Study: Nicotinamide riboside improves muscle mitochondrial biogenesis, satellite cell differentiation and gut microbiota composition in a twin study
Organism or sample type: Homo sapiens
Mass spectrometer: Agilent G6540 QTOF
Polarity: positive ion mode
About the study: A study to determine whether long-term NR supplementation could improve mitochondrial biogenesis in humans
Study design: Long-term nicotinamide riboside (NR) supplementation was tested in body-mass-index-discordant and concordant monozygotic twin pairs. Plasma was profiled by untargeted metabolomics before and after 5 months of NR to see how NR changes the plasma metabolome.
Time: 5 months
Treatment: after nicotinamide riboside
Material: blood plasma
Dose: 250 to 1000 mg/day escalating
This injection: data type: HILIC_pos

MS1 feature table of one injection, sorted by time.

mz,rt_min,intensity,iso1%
281.196,5.53,6.2e2,-
377.326,5.53,5.3e2,-
183.075,5.53,5.1e2,-
330.096,5.53,4.5e2,-
65.019,5.53,4.4e2,-
212.176,5.53,3.9e2,-
413.266,5.54,1.7e3,-
161.092,5.54,1.1e3,-
251.183,5.54,9.2e2,-
267.178,5.54,5.1e2,-
663.446,5.55,4.1e2,-
226.158,5.56,5.8e2,-
173.129,5.56,5.5e2,-
193.142,5.57,9.7e2,-
237.168,5.57,9.4e2,-
432.120,5.57,4.9e2,-
231.084,5.57,4.3e2,-
128.081,5.57,4.1e2,-
139.050,5.57,4.0e2,-
171.185,5.57,3.9e2,-
441.997,5.58,1.7e3,-
295.001,5.58,1.6e3,-
128.018,5.58,1.0e3,-
223.154,5.58,9.0e2,-
588.994,5.58,8.1e2,-
841.015,5.58,5.8e2,-
114.066,5.58,5.7e2,-
904.969,5.58,4.0e2,-
670.045,5.59,1.9e3,-
839.023,5.59,1.5e3,-
692.026,5.59,1.5e3,-
525.045,5.59,1.4e3,-
278.125,5.59,1.2e3,-
400.033,5.59,7.8e2,-
861.007,5.59,6.8e2,-
436.336,5.59,4.0e2,-
383.390,5.59,3.8e2,-
463.980,5.60,1.1e3,-
212.104,5.60,1.1e3,-
309.228,5.60,5.4e2,-
145.076,5.60,4.4e2,-
105.074,5.60,3.9e2,-
316.984,5.61,1.8e3,-
339.347,5.61,8.3e2,-
208.132,5.61,7.7e2,-
185.959,5.61,7.1e2,-
187.059,5.61,6.0e2,-
784.525,5.61,4.5e2,-
165.112,5.62,5.6e2,-
89.059,5.62,4.5e2,-
557.445,5.62,4.2e2,-
155.118,5.63,3.9e2,-
230.096,5.64,1.3e3,-
80.948,5.64,5.2e2,-
212.175,5.64,4.1e2,-
199.129,5.65,1.4e3,31
274.086,5.65,9.2e2,-
173.079,5.66,2.0e3,-
90.976,5.66,1.8e3,-
203.054,5.66,1.6e3,-
430.914,5.66,1.5e3,-
413.266,5.66,1.5e3,-
163.116,5.66,1.3e3,-
360.325,5.66,8.6e2,-
308.296,5.66,5.7e2,-
195.185,5.66,5.3e2,-
144.064,5.67,1.4e3,-
158.964,5.67,1.3e3,-
140.068,5.67,1.2e3,-
239.149,5.67,1.1e3,-
250.178,5.67,8.3e2,-
125.033,5.67,6.4e2,-
361.021,5.67,5.1e2,-
217.107,5.67,5.1e2,-
148.096,5.67,4.8e2,-
277.090,5.68,1.1e3,-
133.982,5.68,6.1e2,-
237.171,5.69,1.3e3,-
501.199,5.69,5.8e2,-
282.279,5.69,4.8e2,-
160.098,5.69,4.8e2,-
644.495,5.69,4.5e2,-
310.311,5.70,1.7e3,-
295.212,5.70,9.9e2,-
317.057,5.70,6.6e2,-
785.530,5.70,5.4e2,-
272.233,5.70,5.1e2,-
298.224,5.70,3.9e2,-
56.049,5.71,1.2e3,-
339.039,5.71,4.8e2,-
189.086,5.71,4.8e2,-
134.966,5.71,4.7e2,-
300.201,5.71,4.5e2,-
242.222,5.71,3.8e2,-
571.459,5.72,5.4e2,-
231.089,5.72,4.8e2,-
628.499,5.72,4.2e2,-
208.132,5.73,5.0e2,-
679.513,5.73,4.4e2,-
257.221,5.73,4.2e2,-
408.369,5.74,1.4e3,-
784.529,5.74,1.0e3,-
243.288,5.74,7.4e2,-
336.313,5.74,6.6e2,-
658.510,5.74,5.9e2,-
383.396,5.75,6.3e2,-
179.127,5.75,5.1e2,-
425.365,5.75,4.4e2,-
708.496,5.75,4.2e2,-
556.442,5.76,1.1e3,-
129.103,5.76,7.8e2,-
176.040,5.77,1.3e3,-
185.130,5.77,4.4e2,-
276.194,5.77,4.0e2,-
378.323,5.77,3.8e2,-
114.066,5.78,1.4e3,-
159.114,5.78,8.5e2,-
537.535,5.79,6.9e2,-
256.176,5.79,6.7e2,-
209.139,5.79,6.6e2,-
237.233,5.79,6.2e2,-
208.134,5.79,4.7e2,-
452.394,5.80,1.3e3,-
284.295,5.80,1.2e3,-
210.161,5.80,5.7e2,-
436.344,5.80,5.4e2,-
158.154,5.80,4.5e2,-
311.312,5.80,4.3e2,-
105.954,5.81,1.6e3,-
146.080,5.81,1.1e3,-
150.112,5.81,6.2e2,-
174.123,5.81,5.3e2,-
333.299,5.81,5.2e2,-
235.131,5.81,4.2e2,-
212.110,5.83,6.1e2,-
148.111,5.83,4.1e2,-
240.147,5.83,4.0e2,-
382.378,5.84,1.1e3,-
138.058,5.84,6.5e2,-
392.289,5.84,6.4e2,-
196.151,5.84,4.5e2,-
59.060,5.84,4.4e2,-
161.093,5.85,1.3e3,-
427.388,5.85,1.2e3,-
86.060,5.85,1.1e3,-
180.087,5.85,1.1e3,-
189.087,5.85,9.9e2,-
222.114,5.85,8.6e2,-
364.340,5.85,8.5e2,-
309.228,5.85,6.0e2,-
312.327,5.85,5.1e2,-
169.098,5.85,4.4e2,-
145.097,5.85,3.9e2,-
162.075,5.86,5.6e2,-
134.020,5.86,5.3e2,-
213.196,5.86,4.8e2,-
149.023,5.86,4.8e2,-
212.176,5.86,4.8e2,-
239.103,5.86,4.2e2,-
538.538,5.86,3.9e2,-
468.389,5.87,1.4e3,-
308.294,5.87,9.4e2,-
584.469,5.87,5.0e2,-
185.128,5.87,4.7e2,-
168.123,5.88,1.2e3,-
266.221,5.88,4.1e2,-
198.087,5.89,1.7e3,-
219.133,5.89,5.6e2,-
124.039,5.89,4.9e2,-
178.106,5.89,4.4e2,-
381.340,5.89,3.8e2,-
152.117,5.90,5.8e2,-
281.196,5.90,5.4e2,-
199.135,5.90,5.3e2,-
522.224,5.90,4.4e2,-
171.149,5.90,4.2e2,-
157.170,5.91,1.5e3,-
140.043,5.91,8.0e2,-
116.071,5.91,7.9e2,-
246.145,5.91,7.2e2,-
791.512,5.91,6.8e2,67
453.397,5.91,6.7e2,-
90.935,5.91,6.4e2,-
571.466,5.91,4.7e2,-
339.038,5.91,4.1e2,-
395.357,5.92,6.4e2,-
537.539,5.92,6.0e2,-
146.081,5.93,8.4e2,-
90.975,5.93,5.0e2,-
240.152,5.93,4.1e2,-
148.097,5.94,1.2e3,-
212.148,5.94,9.5e2,-
111.055,5.94,5.7e2,-
217.105,5.94,4.5e2,-
227.172,5.95,7.2e2,-
295.210,5.95,6.0e2,-
105.042,5.95,5.5e2,-
261.143,5.96,8.5e2,-
272.232,5.96,5.4e2,-
557.441,5.96,3.9e2,-
